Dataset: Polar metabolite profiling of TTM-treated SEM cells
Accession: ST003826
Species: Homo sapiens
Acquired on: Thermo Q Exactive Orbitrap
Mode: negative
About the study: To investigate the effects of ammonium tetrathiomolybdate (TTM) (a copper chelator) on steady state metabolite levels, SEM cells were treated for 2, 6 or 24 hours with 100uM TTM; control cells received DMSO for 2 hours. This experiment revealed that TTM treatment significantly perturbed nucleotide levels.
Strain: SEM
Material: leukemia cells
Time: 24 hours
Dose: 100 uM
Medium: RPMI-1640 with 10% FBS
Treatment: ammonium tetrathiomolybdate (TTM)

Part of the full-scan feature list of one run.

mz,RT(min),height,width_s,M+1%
458.902,12.48,3.0e6,20,17
330.046,12.48,2.0e6,19,13
217.035,12.48,9.2e5,40,-
152.989,12.48,6.1e5,58,-
193.035,12.48,5.3e5,42,-
185.045,12.48,3.3e5,26,-
125.006,12.48,2.7e5,21,-
326.925,12.48,2.2e5,35,-
257.030,12.50,1.2e6,31,-
229.035,12.50,9.5e5,27,-
213.004,12.50,5.5e5,38,-
139.994,12.50,2.4e5,35,-
219.968,12.50,2.0e5,24,-
372.057,12.52,1.3e6,19,-
302.023,12.52,3.1e5,48,-
153.990,12.52,2.4e5,11,-
139.015,12.52,2.2e5,14,-
365.993,12.52,2.0e5,22,-
110.991,12.54,3.8e5,27,-
161.045,12.54,2.6e5,31,-
127.003,12.56,1.2e6,20,-
378.048,12.56,6.0e5,34,-
229.958,12.56,3.7e5,24,-
73.029,12.56,3.4e5,17,-
161.009,12.58,2.5e6,14,-
383.083,12.58,2.5e5,42,-
109.040,12.60,5.0e5,12,-
373.060,12.60,2.0e5,19,-
275.040,12.62,2.7e6,31,13
304.031,12.62,1.2e6,14,-
273.061,12.62,5.4e5,24,-
331.066,12.62,5.0e5,21,-
381.067,12.62,3.6e5,48,-
360.056,12.62,3.3e5,103,-
252.014,12.62,2.0e5,60,-
321.046,12.64,1.9e6,60,12
260.041,12.64,5.2e5,27,-
318.054,12.66,3.9e5,17,-
369.067,12.66,3.3e5,34,-
219.014,12.68,3.3e6,13,8
300.036,12.68,7.6e5,91,-
405.067,12.68,6.7e5,54,-
283.045,12.68,3.2e5,33,-
312.036,12.68,3.2e5,105,-
142.998,12.68,2.9e5,18,-
139.040,12.70,3.5e5,18,-
185.009,12.70,3.1e5,69,-
285.061,12.70,2.3e5,45,-
352.052,12.72,1.2e6,41,-
521.982,12.72,7.5e5,21,-
354.046,12.72,2.7e5,45,-
137.036,12.72,2.3e5,150,-
317.051,12.74,3.2e6,22,-
240.014,12.74,2.7e6,15,14
196.025,12.74,4.2e5,18,-
141.019,12.74,2.7e5,158,-
268.009,12.76,7.9e5,71,-
252.998,12.76,4.7e5,19,-
228.999,12.76,4.4e5,15,-
152.035,12.76,4.3e5,31,-
543.950,12.76,2.8e5,22,-
139.003,12.76,2.7e5,86,-
341.051,12.76,2.7e5,125,-
384.057,12.76,2.4e5,115,-
297.882,12.76,2.3e5,51,-
124.004,12.76,2.2e5,52,-
292.038,12.76,2.1e5,64,-
228.015,12.78,3.7e5,28,-
416.083,12.80,3.6e5,37,-
309.046,12.82,3.5e6,32,11
265.019,12.82,1.1e6,22,-
257.981,12.82,8.8e5,6,-
295.030,12.82,6.6e5,30,-
353.053,12.82,5.2e5,5,-
396.970,12.82,5.1e5,51,-
340.031,12.82,4.6e5,26,-
409.062,12.82,4.0e5,87,-
365.994,12.82,3.2e5,5,-
295.885,12.82,2.7e5,66,-
145.014,12.84,3.4e6,19,6
87.009,12.84,1.9e6,17,-
112.988,12.84,1.4e6,15,-
371.025,12.84,1.3e6,21,16
170.993,12.84,1.1e6,17,-
276.072,12.84,9.8e5,17,-
101.024,12.84,8.9e5,24,-
320.062,12.84,8.3e5,19,-
371.062,12.84,3.2e5,59,-
507.079,12.93,6.0e5,22,-
306.054,12.93,2.5e5,41,-
301.020,12.95,2.5e6,47,-
391.051,12.95,2.0e6,43,16
233.030,12.95,1.2e6,86,-
353.036,12.95,1.0e6,19,-
341.015,12.95,8.3e5,17,15
379.051,12.95,8.3e5,57,-
153.019,12.95,4.8e5,189,-
284.041,12.95,2.7e5,105,-
477.068,12.95,2.2e5,24,-
506.082,12.95,2.2e5,25,-
